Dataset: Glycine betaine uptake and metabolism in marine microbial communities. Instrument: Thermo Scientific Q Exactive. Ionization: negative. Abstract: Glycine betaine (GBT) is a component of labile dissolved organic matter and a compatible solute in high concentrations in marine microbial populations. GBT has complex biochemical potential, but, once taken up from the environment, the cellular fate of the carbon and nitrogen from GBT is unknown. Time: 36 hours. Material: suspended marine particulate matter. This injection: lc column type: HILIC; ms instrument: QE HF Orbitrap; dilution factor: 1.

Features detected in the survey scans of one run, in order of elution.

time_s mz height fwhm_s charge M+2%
495 255.7357 1.0e5 6 - -
495 213.7837 4.6e5 7 - -
495 215.7814 2.8e5 8 - -
495 256.2365 2.0e5 9 - -
495 107.0597 1.3e5 4 - -
496 136.8766 3.4e5 14 - -
497 211.7859 2.1e5 10 - -
497 346.8721 2.0e5 16 - -
497 215.1286 1.6e5 14 - -
497 157.0116 1.1e5 7 - -
498 163.8958 1.2e5 8 - -
500 138.8744 3.3e5 17 - -
500 84.0079 1.9e5 44 - -
501 61.0165 7.6e5 6 - -
502 135.8938 4.0e5 39 - -
502 132.8992 2.0e5 41 - -
502 174.8386 1.7e5 10 - -
503 171.8308 4.7e5 24 - -
503 89.0233 1.2e5 9 - -
503 72.9920 1.0e5 8 - -
504 167.8360 7.7e5 24 - -
504 121.0509 3.4e5 6 - -
504 182.9295 3.3e5 9 - -
504 61.0032 3.2e5 21 - -
504 150.0664 2.0e5 6 - -
504 159.0668 2.0e5 31 - -
504 147.0668 1.5e5 4 - -
504 208.0613 1.3e5 29 - -
504 172.8411 1.2e5 8 - -
504 168.8356 1.1e5 12 - -
505 194.9055 1.1e5 10 - -
505 117.0183 7.7e4 13 - -
506 151.0253 1.4e5 13 - -
506 172.8299 9.8e4 10 - -
506 87.0188 9.6e4 38 - -
507 228.0083 1.9e5 19 - -
508 92.0494 1.6e5 36 - -
508 162.8418 1.4e5 32 - -
508 96.9762 9.4e4 8 - -
509 157.9075 7.4e5 23 - -
